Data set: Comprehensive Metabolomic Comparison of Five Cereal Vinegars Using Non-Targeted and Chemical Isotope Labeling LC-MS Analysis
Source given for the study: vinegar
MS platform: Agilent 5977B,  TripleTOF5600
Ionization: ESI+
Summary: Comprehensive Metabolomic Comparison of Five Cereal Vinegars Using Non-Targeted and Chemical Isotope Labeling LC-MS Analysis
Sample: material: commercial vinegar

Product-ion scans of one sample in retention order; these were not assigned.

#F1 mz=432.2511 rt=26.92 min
peak_mz    Intensity
=====================
83.0496    29
175.0145   369
227.0423   41
231.0755   20
275.0670   126
331.1313   1000
387.1890   682

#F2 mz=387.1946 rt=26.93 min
peak_mz    Intensity
=====================
57.0725    34
71.0510    36
77.0400    69
83.0513    46
175.0155   795
227.0483   89
231.0733   138
275.0729   174
331.1315   1000
387.1942   181

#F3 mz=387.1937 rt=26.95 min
peak_mz    Intensity
=====================
57.0726    20
71.0531    30
77.0381    35
83.0496    38
175.0144   601
227.0479   62
231.0805   73
275.0697   140
331.1273   1000
387.1975   186

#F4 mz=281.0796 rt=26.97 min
peak_mz    Intensity
=====================
88.0247    264
116.0561   255
148.0233   720
149.0230   307
150.0269   960
151.0262   1000
207.0295   213
211.9008   323
248.9899   770
265.0206   482

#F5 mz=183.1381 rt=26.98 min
peak_mz    Intensity
=====================
55.9352    212
56.9435    1000
67.9389    111
68.9453    90
72.9380    334
77.0384    201
97.9674    427
97.9819    80
98.9874    134
100.9321   81

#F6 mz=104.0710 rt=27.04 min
peak_mz    Intensity
=====================
53.9421    33
55.9405    25
56.9674    86
57.9361    52
58.0673    215
59.0697    70
60.9884    207
62.9839    1000
87.0452    63

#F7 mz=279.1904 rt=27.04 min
peak_mz    Intensity
=====================
65.0417    43
93.0341    33
121.0290   84
149.0233   1000
201.0459   121

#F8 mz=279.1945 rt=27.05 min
peak_mz    Intensity
=====================
65.0408    47
93.0343    37
121.0276   99
149.0225   1000
201.0453   130

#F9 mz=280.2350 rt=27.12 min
peak_mz    Intensity
=====================
58.0817    62
93.0373    78
121.0285   167
122.0288   72
123.1119   48
131.0839   49
149.0234   944
150.0254   1000
201.0490   84
202.0528   61

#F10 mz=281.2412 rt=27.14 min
peak_mz    Intensity
=====================
57.0698    147
69.0357    81
107.0891   252
149.0247   565
150.0301   179
151.0197   240
151.0272   60
151.0405   120
191.0062   472
248.9906   1000

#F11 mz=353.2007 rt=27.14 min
peak_mz    Intensity
=====================
105.0023   138
169.0430   44
223.0908   226
223.1027   1000
335.1715   184
335.1875   338

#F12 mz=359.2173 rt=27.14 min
peak_mz    Intensity
=====================
81.0769    292
239.1029   251
253.1204   516
321.1612   388
321.1898   145
323.1915   292
323.2067   583
323.2177   194
341.2044   899
342.0963   1000

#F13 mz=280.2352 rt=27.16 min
peak_mz    Intensity
=====================
65.0416    48
66.0458    30
81.0717    41
93.0332    101
121.0262   141
122.0351   132
149.0223   1000
150.0253   993
201.0431   143
202.0458   156

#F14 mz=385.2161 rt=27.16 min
peak_mz    Intensity
=====================
223.0955   118
237.1094   122
267.0331   65
289.1677   135
303.1827   229
303.2021   518
321.1873   107
339.2114   1000
367.1917   76
367.2094   118

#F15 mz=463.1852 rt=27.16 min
peak_mz    Intensity
=====================
113.0562   90
207.0332   1000
247.0879   400
417.1707   692

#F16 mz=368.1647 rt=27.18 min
peak_mz    Intensity
=====================
55.9376    216
89.0603    133
115.9539   159
224.0516   125
234.0348   118
238.0667   1000
240.0731   259
268.0737   179
279.0841   161
368.1616   123

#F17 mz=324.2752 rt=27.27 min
peak_mz    Intensity
=====================
55.0616    109
57.0744    55
89.0608    577
101.0964   143
145.1181   171
145.1279   57
149.0217   1000
169.9690   62
201.0448   870
279.0918   123

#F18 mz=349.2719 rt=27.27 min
peak_mz    Intensity
=====================
91.0551    206
113.0533   16
128.8904   35
149.0217   328
182.9270   42
254.9411   49
349.2723   1000

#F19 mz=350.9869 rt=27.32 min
peak_mz    Intensity
=====================
72.0838    105
149.0231   301
171.1190   1000
172.1192   485
214.9193   362
249.8350   195

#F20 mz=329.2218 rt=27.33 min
peak_mz    Intensity
=====================
80.9723    79
80.9781    139
98.9844    1000
104.9704   21
128.8759   23
172.8628   92
174.9896   81
176.9845   67
251.1941   32
252.9900   48

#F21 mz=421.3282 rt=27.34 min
peak_mz    Intensity
=====================
261.0477   80
280.2427   83
339.2088   45
421.3286   1000

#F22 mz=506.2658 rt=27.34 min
peak_mz    Intensity
=====================
147.1187   202
161.1315   499
163.1484   159
174.1060   165
189.1305   572
191.1347   178
191.1453   1000
232.1298   196
232.1449   190
321.1809   373

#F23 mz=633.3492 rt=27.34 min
peak_mz    Intensity
=====================
133.1019   24
149.0924   25
171.1162   36
187.1068   58
189.1201   38
191.1449   151
265.1324   33
377.2480   21
394.1350   27
506.2635   1000

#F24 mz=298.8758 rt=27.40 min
peak_mz    Intensity
=====================
73.0469    63
119.0866   54
191.0043   136
192.9938   295
206.0178   70
209.0256   107
250.9815   897
267.0123   650
282.0532   83
283.0511   1000

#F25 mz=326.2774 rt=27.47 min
peak_mz    Intensity
=====================
69.0709    68
98.9827    123
140.0481   292
149.0227   90
167.0593   1000
174.9961   229
194.0729   92
212.0851   72
280.1407   124
280.1581   165

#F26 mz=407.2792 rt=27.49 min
peak_mz    Intensity
=====================
95.0848    1000
155.0445   319
236.1627   788
342.9020   475

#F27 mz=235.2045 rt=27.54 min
peak_mz    Intensity
=====================
57.0671    56
91.0524    285
107.0884   232
130.8985   257
179.1012   1000
193.9116   208

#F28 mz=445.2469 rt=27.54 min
peak_mz    Intensity
=====================
73.0460    408
147.0658   426
207.0362   461
225.0411   94
239.1041   194
324.9889   439
341.0037   1000
341.0323   116
353.1951   549
399.2525   376

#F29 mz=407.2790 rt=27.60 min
peak_mz    Intensity
=====================
121.0271   308
172.8593   421
207.0318   519
298.2491   277
299.0465   277
301.1515   347
331.0196   437
361.3279   380
369.1777   1000
371.1756   309

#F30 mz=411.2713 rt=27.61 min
peak_mz    Intensity
=====================
153.0276   359
234.9265   334
253.0564   462
319.0089   389
337.2120   267
337.2379   1000
352.1627   409
353.1977   955
370.2646   279
375.1770   281
